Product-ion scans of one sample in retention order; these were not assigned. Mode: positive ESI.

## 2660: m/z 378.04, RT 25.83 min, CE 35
**INTENSE [50-100%]** 309.99

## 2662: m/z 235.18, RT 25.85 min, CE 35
**INTENSE [50-100%]** 86.12

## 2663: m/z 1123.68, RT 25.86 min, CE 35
**FAINT [0-15%]** 863.58 / 898.55 / 948.66 / 994.59 / 1037.65 / 1061.75 / 1066.64 / 1095.67
**MODERATE [15-50%]** 1105.65
**INTENSE [50-100%]** 1065.61

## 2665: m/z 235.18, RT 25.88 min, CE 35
**INTENSE [50-100%]** 86.09

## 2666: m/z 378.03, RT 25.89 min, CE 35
**INTENSE [50-100%]** 309.98

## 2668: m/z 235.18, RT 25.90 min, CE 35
**INTENSE [50-100%]** 86.09

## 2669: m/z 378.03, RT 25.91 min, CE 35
**INTENSE [50-100%]** 309.96

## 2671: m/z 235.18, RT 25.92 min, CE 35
**INTENSE [50-100%]** 86.10

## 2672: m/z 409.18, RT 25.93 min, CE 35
**FAINT [0-15%]** 201.00 / 289.20 / 319.22 / 349.18 / 353.35 / 365.34 / 391.23
**MODERATE [15-50%]** 203.14
**INTENSE [50-100%]** 185.05 / 247.11

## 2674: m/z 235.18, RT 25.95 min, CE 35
**INTENSE [50-100%]** 86.07

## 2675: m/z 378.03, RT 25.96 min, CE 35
**INTENSE [50-100%]** 309.99

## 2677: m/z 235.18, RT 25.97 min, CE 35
**INTENSE [50-100%]** 86.10

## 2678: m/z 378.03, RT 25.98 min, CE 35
**INTENSE [50-100%]** 309.99

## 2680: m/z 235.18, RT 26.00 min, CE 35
**INTENSE [50-100%]** 86.10

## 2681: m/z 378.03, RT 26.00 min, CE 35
**INTENSE [50-100%]** 309.97

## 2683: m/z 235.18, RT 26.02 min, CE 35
**INTENSE [50-100%]** 86.08

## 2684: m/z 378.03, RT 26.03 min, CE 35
**INTENSE [50-100%]** 309.96

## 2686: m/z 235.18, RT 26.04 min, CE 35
**INTENSE [50-100%]** 86.10

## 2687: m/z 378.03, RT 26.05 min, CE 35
**INTENSE [50-100%]** 309.97

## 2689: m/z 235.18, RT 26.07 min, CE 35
**INTENSE [50-100%]** 86.11

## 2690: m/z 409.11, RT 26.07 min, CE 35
**FAINT [0-15%]** 203.14 / 365.12
**MODERATE [15-50%]** 247.11
**INTENSE [50-100%]** 185.09

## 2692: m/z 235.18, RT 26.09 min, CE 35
**INTENSE [50-100%]** 86.10

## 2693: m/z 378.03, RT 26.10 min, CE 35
**INTENSE [50-100%]** 309.99

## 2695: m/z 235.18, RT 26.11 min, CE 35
**INTENSE [50-100%]** 86.07

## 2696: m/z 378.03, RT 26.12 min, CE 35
**INTENSE [50-100%]** 309.96

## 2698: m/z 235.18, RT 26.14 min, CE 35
**INTENSE [50-100%]** 86.11

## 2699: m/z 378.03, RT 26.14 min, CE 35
**INTENSE [50-100%]** 309.94

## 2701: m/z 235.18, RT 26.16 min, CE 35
**INTENSE [50-100%]** 86.10

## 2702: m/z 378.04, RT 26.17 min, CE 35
**INTENSE [50-100%]** 309.96

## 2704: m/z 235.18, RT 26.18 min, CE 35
**INTENSE [50-100%]** 86.11

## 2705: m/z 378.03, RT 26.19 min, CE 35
**INTENSE [50-100%]** 309.94

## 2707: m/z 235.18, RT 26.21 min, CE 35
**INTENSE [50-100%]** 86.10

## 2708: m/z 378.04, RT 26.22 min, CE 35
**INTENSE [50-100%]** 309.99

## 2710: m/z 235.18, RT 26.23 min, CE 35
**INTENSE [50-100%]** 86.10

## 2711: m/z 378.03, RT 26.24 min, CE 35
**INTENSE [50-100%]** 309.96

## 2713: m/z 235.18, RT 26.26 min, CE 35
**INTENSE [50-100%]** 86.10

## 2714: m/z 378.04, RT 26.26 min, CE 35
**INTENSE [50-100%]** 309.99

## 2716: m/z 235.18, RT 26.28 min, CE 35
**INTENSE [50-100%]** 86.09

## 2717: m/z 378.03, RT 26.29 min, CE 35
**INTENSE [50-100%]** 309.97

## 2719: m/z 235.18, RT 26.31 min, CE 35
**INTENSE [50-100%]** 86.10

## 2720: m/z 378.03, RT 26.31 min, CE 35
**INTENSE [50-100%]** 309.94

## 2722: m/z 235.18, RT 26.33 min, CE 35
**INTENSE [50-100%]** 86.13

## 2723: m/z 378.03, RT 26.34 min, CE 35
**INTENSE [50-100%]** 309.97

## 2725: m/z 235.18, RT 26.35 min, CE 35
**INTENSE [50-100%]** 86.12

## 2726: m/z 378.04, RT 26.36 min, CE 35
**INTENSE [50-100%]** 309.96

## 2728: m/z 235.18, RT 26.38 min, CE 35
**INTENSE [50-100%]** 86.09

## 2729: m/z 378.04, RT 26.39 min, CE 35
**INTENSE [50-100%]** 309.98

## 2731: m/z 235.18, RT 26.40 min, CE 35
**INTENSE [50-100%]** 86.10

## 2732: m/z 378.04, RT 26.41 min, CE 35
**INTENSE [50-100%]** 309.96

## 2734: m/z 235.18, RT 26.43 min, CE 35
**INTENSE [50-100%]** 86.11

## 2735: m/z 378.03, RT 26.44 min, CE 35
**INTENSE [50-100%]** 309.96

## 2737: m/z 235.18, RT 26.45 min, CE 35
**INTENSE [50-100%]** 86.09

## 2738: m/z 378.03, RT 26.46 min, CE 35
**INTENSE [50-100%]** 309.98

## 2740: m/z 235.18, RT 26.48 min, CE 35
**INTENSE [50-100%]** 86.12

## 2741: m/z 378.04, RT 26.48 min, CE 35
**INTENSE [50-100%]** 309.97

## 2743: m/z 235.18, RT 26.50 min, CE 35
**INTENSE [50-100%]** 86.08

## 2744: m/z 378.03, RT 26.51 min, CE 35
**INTENSE [50-100%]** 309.97

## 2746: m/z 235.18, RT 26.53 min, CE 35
**INTENSE [50-100%]** 86.12

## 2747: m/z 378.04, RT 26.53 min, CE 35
**INTENSE [50-100%]** 309.97

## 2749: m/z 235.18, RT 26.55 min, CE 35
**INTENSE [50-100%]** 86.09

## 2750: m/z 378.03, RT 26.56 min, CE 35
**INTENSE [50-100%]** 309.97

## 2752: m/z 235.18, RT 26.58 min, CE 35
**INTENSE [50-100%]** 86.10

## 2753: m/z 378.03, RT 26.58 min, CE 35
**INTENSE [50-100%]** 309.98

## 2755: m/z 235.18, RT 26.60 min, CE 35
**INTENSE [50-100%]** 86.10

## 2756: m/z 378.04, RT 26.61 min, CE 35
**INTENSE [50-100%]** 309.96

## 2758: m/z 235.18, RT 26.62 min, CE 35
**INTENSE [50-100%]** 86.09

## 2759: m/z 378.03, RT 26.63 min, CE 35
**INTENSE [50-100%]** 309.98

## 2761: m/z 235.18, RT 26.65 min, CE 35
**INTENSE [50-100%]** 86.10

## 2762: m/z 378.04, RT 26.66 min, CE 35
**INTENSE [50-100%]** 309.97

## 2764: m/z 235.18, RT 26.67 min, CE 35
**INTENSE [50-100%]** 86.12

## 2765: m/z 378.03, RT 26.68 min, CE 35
**INTENSE [50-100%]** 309.97

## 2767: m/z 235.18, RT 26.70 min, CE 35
**INTENSE [50-100%]** 86.09

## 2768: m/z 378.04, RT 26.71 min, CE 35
**INTENSE [50-100%]** 309.98

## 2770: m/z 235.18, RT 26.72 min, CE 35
**INTENSE [50-100%]** 86.10

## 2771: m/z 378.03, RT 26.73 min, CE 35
**INTENSE [50-100%]** 309.96

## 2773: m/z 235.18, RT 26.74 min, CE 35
**INTENSE [50-100%]** 86.10

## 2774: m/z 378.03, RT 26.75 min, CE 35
**INTENSE [50-100%]** 309.97

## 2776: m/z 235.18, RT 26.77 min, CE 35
**INTENSE [50-100%]** 86.08

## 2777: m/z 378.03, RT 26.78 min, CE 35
**INTENSE [50-100%]** 309.95

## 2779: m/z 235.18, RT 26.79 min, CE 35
**INTENSE [50-100%]** 86.07

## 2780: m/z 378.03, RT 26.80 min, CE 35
**INTENSE [50-100%]** 309.98

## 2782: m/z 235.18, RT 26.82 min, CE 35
**INTENSE [50-100%]** 86.10

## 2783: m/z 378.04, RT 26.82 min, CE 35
**INTENSE [50-100%]** 309.99

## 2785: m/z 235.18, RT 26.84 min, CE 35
**INTENSE [50-100%]** 86.11

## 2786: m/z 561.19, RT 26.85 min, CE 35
**FAINT [0-15%]** 201.13 / 203.07 / 321.19 / 365.26 / 399.29 / 515.21
**MODERATE [15-50%]** 219.15
**INTENSE [50-100%]** 185.07 / 381.14 / 383.18

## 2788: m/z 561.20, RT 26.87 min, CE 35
**FAINT [0-15%]** 203.16 / 218.17 / 219.12 / 321.18 / 501.14 / 513.14 / 515.18
**INTENSE [50-100%]** 185.04 / 381.09 / 383.23

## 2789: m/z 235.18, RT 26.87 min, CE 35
**INTENSE [50-100%]** 86.08

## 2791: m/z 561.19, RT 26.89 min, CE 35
**FAINT [0-15%]** 201.15 / 203.05 / 218.07 / 321.16 / 399.18 / 513.16
**MODERATE [15-50%]** 219.14
**INTENSE [50-100%]** 185.11 / 381.10 / 383.22

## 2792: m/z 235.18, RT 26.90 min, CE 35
**INTENSE [50-100%]** 86.09

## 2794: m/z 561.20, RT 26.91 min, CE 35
**FAINT [0-15%]** 203.19 / 219.13 / 321.27 / 347.06 / 399.23 / 501.20 / 513.25
**INTENSE [50-100%]** 185.13 / 381.11 / 383.26

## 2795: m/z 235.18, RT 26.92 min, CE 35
**INTENSE [50-100%]** 86.09

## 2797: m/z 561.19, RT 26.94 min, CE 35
**FAINT [0-15%]** 201.14 / 203.17 / 219.17 / 321.20 / 501.19 / 513.18 / 543.29
**INTENSE [50-100%]** 185.07 / 381.20 / 383.17

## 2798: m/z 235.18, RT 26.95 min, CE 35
**INTENSE [50-100%]** 86.10

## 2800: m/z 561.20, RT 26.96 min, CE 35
**FAINT [0-15%]** 203.13 / 218.00 / 321.17 / 501.25 / 513.26 / 543.08
**MODERATE [15-50%]** 219.05
**INTENSE [50-100%]** 185.06 / 381.20 / 383.19

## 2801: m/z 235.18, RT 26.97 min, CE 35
**INTENSE [50-100%]** 86.10

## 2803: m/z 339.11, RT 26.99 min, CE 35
**FAINT [0-15%]** 119.06
**INTENSE [50-100%]** 147.05

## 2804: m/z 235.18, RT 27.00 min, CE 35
**INTENSE [50-100%]** 86.07

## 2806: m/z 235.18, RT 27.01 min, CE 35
**INTENSE [50-100%]** 86.08

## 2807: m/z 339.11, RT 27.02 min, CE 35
**FAINT [0-15%]** 119.18
**INTENSE [50-100%]** 147.09

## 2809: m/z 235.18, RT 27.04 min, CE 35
**INTENSE [50-100%]** 86.09

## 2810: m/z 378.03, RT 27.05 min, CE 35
**INTENSE [50-100%]** 309.98

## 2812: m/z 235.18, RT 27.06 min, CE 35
**INTENSE [50-100%]** 86.11

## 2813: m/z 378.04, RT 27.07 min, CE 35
**INTENSE [50-100%]** 309.97

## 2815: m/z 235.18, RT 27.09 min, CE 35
**INTENSE [50-100%]** 86.09

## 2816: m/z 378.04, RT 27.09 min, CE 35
**INTENSE [50-100%]** 309.97

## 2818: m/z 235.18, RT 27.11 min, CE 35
**INTENSE [50-100%]** 86.09

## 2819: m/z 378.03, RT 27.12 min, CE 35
**INTENSE [50-100%]** 309.97

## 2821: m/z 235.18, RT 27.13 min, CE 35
**INTENSE [50-100%]** 86.10

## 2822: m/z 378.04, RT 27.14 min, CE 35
**INTENSE [50-100%]** 309.96

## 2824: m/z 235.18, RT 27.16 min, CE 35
**INTENSE [50-100%]** 86.08

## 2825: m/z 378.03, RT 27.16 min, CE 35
**INTENSE [50-100%]** 309.98

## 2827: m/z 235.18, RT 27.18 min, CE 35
**INTENSE [50-100%]** 86.08

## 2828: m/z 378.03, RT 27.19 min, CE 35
**INTENSE [50-100%]** 310.01

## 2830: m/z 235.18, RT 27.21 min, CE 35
**INTENSE [50-100%]** 86.07

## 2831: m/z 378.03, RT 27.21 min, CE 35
**INTENSE [50-100%]** 309.97

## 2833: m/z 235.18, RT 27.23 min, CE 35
**INTENSE [50-100%]** 86.09

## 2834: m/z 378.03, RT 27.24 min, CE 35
**INTENSE [50-100%]** 309.96

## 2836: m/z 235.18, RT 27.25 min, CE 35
**INTENSE [50-100%]** 86.10

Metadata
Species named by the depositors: Hevea brasiliensis
Mass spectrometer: LTQ-FT (Thermo Fisher Scientific)
Sample: isolate: KDRI2022_MSR1_SSP002; organism: Hevea brasiliensis; tissue: leaf
Dataset: Hevea brasiliensis leaf metabolite analysis
